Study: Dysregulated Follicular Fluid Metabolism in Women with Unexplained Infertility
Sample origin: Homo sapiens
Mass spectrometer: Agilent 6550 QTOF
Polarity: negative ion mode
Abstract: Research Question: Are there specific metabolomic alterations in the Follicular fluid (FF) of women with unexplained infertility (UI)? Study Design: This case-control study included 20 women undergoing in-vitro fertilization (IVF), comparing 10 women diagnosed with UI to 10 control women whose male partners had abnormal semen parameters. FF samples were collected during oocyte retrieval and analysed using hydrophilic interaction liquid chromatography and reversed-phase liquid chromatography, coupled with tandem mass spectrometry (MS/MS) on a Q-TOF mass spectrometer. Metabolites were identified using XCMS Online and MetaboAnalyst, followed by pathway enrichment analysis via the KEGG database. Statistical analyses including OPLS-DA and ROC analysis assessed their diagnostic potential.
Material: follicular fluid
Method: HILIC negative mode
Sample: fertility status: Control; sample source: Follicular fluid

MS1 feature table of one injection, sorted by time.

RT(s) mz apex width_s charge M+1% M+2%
124 232.915 3.2e2 5 - - -
124 172.889 2.9e2 20 - - -
125 315.832 7.4e2 17 - - -
125 355.003 4.8e2 23 - - -
125 200.921 4.6e2 12 - - -
125 268.797 4.2e2 9 - - -
126 162.999 6.1e2 9 - - -
126 187.871 6.1e2 29 - - -
126 632.041 3.8e2 54 - - -
127 270.798 4.3e2 48 - - -
127 357.004 3.5e2 7 - - -
129 595.155 8.7e2 18 - - -
129 279.856 7.3e2 51 - - -
129 170.946 4.3e2 9 - - -
129 208.931 3.9e2 10 - - -
129 235.925 3.6e2 20 - - -
129 154.061 3.5e2 11 - - -
130 210.949 7.3e2 28 - - -
130 576.103 5.7e2 85 - - -
130 137.024 5.6e2 56 - - -
130 154.973 5.4e2 14 - - -
133 165.841 8.3e2 15 - - -
133 184.949 6.5e2 79 - - -
133 198.917 5.3e2 32 - - -
133 150.860 4.9e2 31 - - -
133 146.938 4.4e2 16 - - -
133 218.065 3.8e2 8 - - -
134 188.861 6.2e2 19 - - -
134 424.065 5.8e2 46 - - -
134 368.055 4.5e2 7 - - -
134 290.087 4.5e2 7 - - -
134 281.853 4.0e2 28 - - -
134 220.984 3.7e2 32 - - -
134 319.055 3.6e2 11 - - -
135 366.052 1.0e3 9 - - -
135 251.070 9.8e2 11 - - -
135 415.647 5.8e2 20 - - -
135 653.107 5.7e2 31 - - -
135 344.998 5.1e2 36 - - -
135 126.881 4.2e2 17 - - -
135 210.842 3.7e2 13 - - -
135 104.926 2.9e2 19 - - -
136 118.050 5.5e2 29 - - -
136 185.873 4.9e2 8 - - -
137 346.990 5.9e2 8 - - -
137 256.824 4.2e2 20 - - -
137 253.981 4.1e2 11 - - -
138 230.849 8.2e2 14 - - -
139 189.869 3.9e2 20 - - -
141 215.867 8.5e2 64 - - -
141 409.656 5.3e2 20 - - -
141 261.846 4.8e2 35 - - -
141 196.942 4.6e2 40 - - -
142 217.865 6.0e2 17 - - -
142 136.916 5.1e2 26 - - -
142 134.894 4.1e2 16 - - -
143 228.851 9.0e2 83 - - -
143 143.886 8.5e2 38 - - -
143 202.803 5.7e2 12 - - -
144 138.864 3.3e2 12 - - -
145 255.231 8.1e2 15 - - -
145 228.960 7.7e2 14 - - -
145 150.887 5.8e2 40 - - -
146 170.891 7.7e2 50 - - -
146 283.263 6.9e2 77 - - -
147 115.002 7.6e2 24 - - -
147 246.096 6.9e2 64 - - -
147 268.800 5.2e2 31 - - -
147 121.028 4.8e2 20 - - -
148 239.903 5.1e2 71 - - -
148 158.955 4.1e2 9 - - -
149 357.050 4.3e2 9 - - -
149 208.841 4.2e2 23 - - -
149 188.998 3.2e2 11 - - -
150 135.901 7.3e2 124 - - -
150 170.887 6.4e2 8 - - -
153 220.844 7.7e2 11 - - -
153 114.989 5.4e2 35 - - -
154 202.803 7.2e2 15 - - -
154 483.014 3.4e2 11 - - -
155 317.830 7.2e2 17 - - -
155 116.996 4.7e2 20 - - -
155 176.041 3.4e2 9 - - -
156 253.827 4.4e2 10 - - -
156 577.156 2.7e2 7 - - -
157 263.846 5.0e2 6 - - -
157 417.639 3.8e2 15 - - -
158 158.892 7.8e2 38 - - -
158 122.025 4.4e2 12 - - -
158 119.914 3.9e2 33 - - -
158 611.062 3.3e2 15 - - -
159 215.033 4.1e2 17 - - -
159 190.892 3.4e2 9 - - -
159 260.787 3.4e2 9 - - -
159 453.074 3.3e2 19 - - -
160 206.869 8.6e2 71 - - -
160 262.784 5.2e2 20 - - -
160 171.018 5.1e2 7 - - -
160 120.937 4.4e2 9 - - -
160 163.001 4.1e2 12 - - -
160 281.855 3.5e2 8 - - -
161 170.945 5.9e2 47 - - -
161 243.008 5.7e2 7 - - -
161 312.880 5.6e2 13 - - -
161 246.096 4.3e2 10 - - -
161 104.956 2.9e2 10 - - -
162 483.020 4.0e2 9 - - -
164 132.885 8.3e2 28 - - -
164 165.902 4.9e2 23 - - -
164 102.956 4.3e2 16 - - -
164 129.868 3.6e2 10 - - -
165 409.656 7.4e2 38 - - -
165 206.970 4.2e2 16 - - -
165 216.928 3.8e2 9 - - -
166 303.053 6.6e2 10 - - -
166 200.920 3.7e2 19 - - -
167 152.978 8.9e2 17 - - -
167 187.872 8.2e2 19 - - -
167 126.880 3.4e2 18 - - -
168 134.892 5.8e2 26 - - -
168 136.914 5.5e2 19 - - -
168 114.999 5.2e2 18 - - -
168 202.800 4.3e2 9 - - -
168 249.034 3.9e2 10 - - -
169 425.079 8.9e2 10 - - -
169 230.848 6.6e2 38 - - -
169 556.123 3.8e2 15 - - -
170 180.973 8.2e2 98 - - -
170 247.040 7.2e2 8 - - -
170 315.832 7.2e2 55 - - -
170 165.840 6.3e2 28 - - -
170 279.856 6.2e2 39 - - -
171 220.846 8.7e2 25 - - -
171 255.233 7.9e2 16 - - -
171 176.826 6.0e2 54 - - -
171 264.781 3.1e2 13 - - -
172 336.066 6.6e2 28 - - -
172 168.947 5.9e2 38 - - -
173 225.897 6.3e2 37 - - -
173 270.796 3.3e2 7 - - -
174 279.853 6.3e2 16 - - -
174 162.019 5.8e2 75 - - -
174 220.984 3.8e2 8 - - -
174 258.820 3.1e2 9 - - -
176 415.643 7.8e2 10 - - -
176 183.912 6.6e2 82 - - -
176 207.927 6.0e2 7 - - -
176 208.934 2.8e2 12 - - -
177 138.919 7.5e2 18 - - -
177 297.049 5.6e2 23 - - -
177 156.955 4.6e2 18 - - -
177 188.861 4.4e2 28 - - -
177 189.869 3.1e2 9 - - -
178 143.866 7.9e2 32 - - -
178 185.876 6.8e2 19 - - -
178 417.641 4.2e2 10 - - -
178 424.063 3.8e2 25 - - -
178 123.009 3.3e2 7 - - -
178 232.924 2.9e2 9 - - -
179 148.949 6.7e2 42 - - -
179 217.865 6.5e2 16 - - -
179 118.050 4.1e2 27 - - -
180 170.893 6.3e2 31 - - -
180 312.882 5.8e2 27 - - -
180 239.902 4.9e2 62 - - -
181 145.930 8.9e2 27 - - -
181 297.043 5.0e2 11 - - -
181 235.926 3.6e2 12 - - -
181 258.815 2.7e2 11 - - -
182 281.853 6.3e2 22 - - -
182 154.973 6.0e2 64 - - -
182 182.954 4.8e2 12 - - -
182 171.020 4.4e2 31 - - -
182 256.821 3.4e2 10 - - -
182 145.062 2.8e2 19 - - -
183 247.041 7.1e2 43 - - -
183 230.955 6.8e2 46 - - -
183 210.949 5.5e2 36 - - -
183 190.893 3.4e2 16 - - -
184 576.103 5.8e2 30 - - -
184 121.029 4.1e2 34 - - -
186 317.831 5.0e2 8 - - -
186 203.083 3.8e2 21 - - -
186 196.944 3.6e2 10 - - -
188 362.042 1.0e3 88 - - -
188 249.945 6.4e2 5 - - -
188 222.842 4.6e2 22 - - -
189 263.912 8.2e2 10 - - -
189 187.873 6.9e2 35 - - -
189 439.096 5.3e2 6 - - -
189 120.938 5.3e2 12 - - -
189 323.868 5.2e2 11 - - -
189 273.969 4.6e2 10 - - -
190 303.012 6.9e2 9 - - -
190 115.038 6.7e2 84 - - -
190 344.998 5.8e2 32 - - -
190 233.916 4.8e2 7 - - -
190 382.956 4.0e2 7 - - -
190 247.945 3.7e2 6 - - -
191 269.928 7.3e2 7 - - -
191 229.918 7.2e2 7 - - -
191 119.914 4.5e2 10 - - -
191 123.900 3.9e2 12 - - -
191 172.957 3.7e2 12 - - -
191 557.179 3.4e2 27 - - -
192 215.981 9.3e2 9 - - -
192 127.003 5.2e2 51 - - -
192 170.988 4.9e2 21 - - -
192 150.861 4.2e2 14 - - -
193 231.871 4.3e2 25 - - -
193 256.954 3.2e2 14 - - -
195 143.865 6.7e2 27 - - -
195 185.877 4.7e2 14 - - -
195 152.979 4.1e2 9 - - -
195 102.949 3.1e2 14 - - -
196 265.849 8.9e2 61 - - -
196 196.945 5.4e2 14 - - -
199 195.050 8.3e2 12 - - -
199 336.064 7.6e2 40 - - -
199 165.842 6.3e2 27 - - -
199 134.892 3.6e2 14 - - -
199 137.024 3.4e2 13 - - -
200 183.911 5.7e2 15 - - -
200 104.927 4.2e2 10 - - -
200 126.882 3.7e2 7 - - -
201 463.029 7.7e2 12 - - -
201 304.059 5.5e2 12 - - -
201 424.064 4.5e2 12 - - -
201 110.908 4.4e2 32 - - -
201 208.867 4.1e2 8 - - -
201 146.934 3.8e2 13 - - -
201 556.122 3.8e2 18 - - -
202 469.043 8.5e2 14 - - -
202 449.059 5.3e2 10 - - -
203 448.064 7.1e2 14 - - -
203 220.845 6.5e2 25 - - -
203 263.851 6.3e2 13 - - -
203 246.095 4.2e2 16 - - -
204 306.076 4.6e2 12 - - -
204 264.991 4.1e2 24 - - -
204 297.044 3.9e2 6 - - -
204 136.910 3.2e2 14 - - -
205 207.931 1.0e3 10 - - -
205 151.920 5.5e2 29 - - -
206 133.014 9.5e2 10 - - -
207 409.656 5.5e2 72 - - -
207 163.002 3.8e2 5 - - -
208 587.132 7.8e2 17 - - -
208 138.919 4.8e2 26 - - -
208 210.952 3.9e2 13 - - -
208 150.981 3.4e2 7 - - -
210 217.082 9.2e2 17 - - -
210 138.914 4.5e2 9 - - -
211 137.024 6.4e2 22 - - -
212 128.035 8.1e2 19 - - -
212 176.043 4.1e2 14 - - -
213 255.231 6.7e2 48 - - -
214 181.897 8.8e2 57 - - -
214 415.646 8.3e2 46 - - -
214 162.019 5.9e2 46 - - -
214 116.995 3.1e2 7 - - -
215 172.957 4.5e2 20 - - -
216 207.928 8.5e2 14 - - -
216 152.978 4.6e2 11 - - -
217 136.862 8.3e2 23 - - -
217 169.831 5.7e2 12 - - -
217 187.872 5.1e2 9 - - -
218 220.848 4.5e2 18 - - -
218 263.845 4.1e2 10 - - -
219 156.926 5.2e2 34 - - -
219 168.947 3.8e2 19 - - -
220 178.974 9.3e2 23 - - -
220 149.045 5.4e2 12 - - -
220 120.938 3.6e2 7 - - -
220 170.945 3.4e2 7 - - -
222 367.123 5.2e2 13 - - -
222 163.004 5.2e2 17 - - -
222 171.020 4.4e2 20 - - -
222 158.892 4.2e2 20 - - -
222 264.992 4.0e2 6 - - -
222 319.060 3.5e2 7 - - -
223 121.030 6.0e2 18 - - -
223 143.887 5.5e2 15 - - -
223 133.014 5.5e2 5 - - -
223 116.992 3.1e2 11 - - -
224 203.068 5.7e2 6 - - -
224 344.996 2.8e2 8 - - -
225 336.062 6.3e2 7 - - -
226 176.825 3.9e2 21 - - -
226 218.989 3.8e2 8 - - -
227 425.073 7.2e2 20 - - -
227 179.054 5.7e2 7 - - -
227 185.877 5.5e2 22 - - -
227 186.872 4.5e2 8 - - -
227 184.951 3.9e2 11 - - -
228 146.937 5.8e2 48 - - -
228 114.989 4.6e2 31 - - -
228 120.935 3.8e2 6 - - -
229 145.929 1.0e3 53 - - -
229 143.866 5.1e2 31 - - -
231 238.092 4.9e2 13 - - -
231 185.057 4.3e2 11 - - -
231 175.959 3.8e2 8 - - -
234 160.978 3.2e2 10 - - -
236 187.874 7.7e2 9 - - -
237 425.080 7.2e2 17 - - -
237 165.840 5.7e2 17 - - -
239 152.978 5.4e2 25 - - -
239 239.905 3.2e2 8 - - -
240 263.851 5.1e2 13 - - -
241 190.928 3.4e2 18 - - -
242 132.996 8.6e2 20 - - -
242 246.097 2.9e2 14 - - -
243 220.844 3.9e2 8 - - -
243 116.996 3.5e2 9 - - -
243 169.834 3.4e2 6 - - -
244 149.045 8.6e2 11 - - -
246 176.043 4.0e2 18 - - -
247 161.948 4.2e2 12 - - -
248 255.234 6.7e2 12 - - -
248 220.985 4.0e2 12 - - -
249 181.896 4.8e2 22 - - -
249 155.867 3.6e2 26 - - -
251 228.986 3.6e2 7 - - -
252 170.986 6.0e2 18 - - -
252 119.034 5.7e2 11 - - -
252 357.104 4.6e2 18 - - -
253 208.983 8.0e2 31 - - -
253 204.990 7.4e2 10 - - -
253 154.993 4.0e2 7 - - -
253 127.004 3.2e2 7 - - -
253 256.058 3.2e2 10 - - -
254 187.975 8.6e2 11 - - -
254 336.065 7.4e2 35 - - -
254 178.993 7.4e2 8 - - -
254 152.954 7.0e2 23 - - -
254 190.909 6.5e2 30 - - -
254 163.002 5.5e2 27 - - -
254 344.995 4.3e2 19 - - -
254 375.019 4.2e2 9 - - -
255 145.058 8.1e2 19 - - -
255 293.033 5.9e2 15 - - -
255 230.114 3.7e2 11 - - -
255 152.994 3.2e2 17 - - -
257 319.058 6.0e2 75 - - -
257 154.951 5.7e2 12 - - -
257 419.048 4.4e2 11 - - -
257 196.983 4.2e2 7 - - -
257 258.989 3.9e2 7 - - -
258 334.994 3.5e2 8 - - -
258 233.946 3.4e2 9 - - -
259 413.651 9.0e2 17 - - -
259 161.842 7.3e2 11 - - -
259 116.995 5.5e2 36 - - -
259 364.994 5.4e2 15 - - -
259 314.983 5.2e2 17 - - -
259 119.031 3.6e2 12 - - -
259 104.928 3.1e2 11 - - -
260 210.950 7.5e2 23 - - -
260 119.915 6.9e2 31 - - -
260 180.915 6.4e2 11 - - -
260 238.998 5.9e2 11 - - -
260 313.052 5.9e2 11 - - -
260 243.967 5.4e2 20 - - -
262 244.968 5.5e2 11 - - -
262 121.030 5.0e2 18 - - -
262 155.951 3.8e2 17 - - -
263 172.977 9.6e2 26 - - -
263 161.856 6.8e2 6 - - -
263 223.007 6.3e2 15 - - -
263 171.896 4.4e2 40 - - -
263 285.071 3.4e2 9 - - -
264 186.910 7.4e2 8 - - -
264 282.981 4.5e2 16 - - -
264 128.996 4.3e2 11 - - -
265 207.931 6.0e2 18 - - -
265 192.990 5.1e2 25 - - -
266 176.998 7.4e2 31 - - -
266 210.953 6.4e2 17 - - -
266 137.025 4.1e2 5 - - -
269 204.990 6.9e2 11 - - -
269 264.992 6.0e2 15 - - -
269 163.002 4.7e2 12 - - -
269 943.279 3.9e2 12 - - -
270 162.997 5.4e2 9 - - -
270 356.999 3.0e2 10 - - -
271 247.038 4.5e2 15 - - -
272 180.974 5.5e2 17 - - -
274 220.983 5.1e2 24 - - -
275 208.987 3.5e2 9 - - -
276 169.897 5.8e2 13 - - -
276 249.866 5.1e2 21 - - -
276 206.972 3.1e2 15 - - -
277 336.065 7.5e2 101 - - -
277 146.938 4.5e2 9 - - -
278 144.869 7.9e2 16 - - -
278 207.930 6.9e2 27 - - -
278 156.895 6.7e2 62 - - -
278 166.924 6.6e2 67 - - -
278 167.020 4.7e2 25 - - -
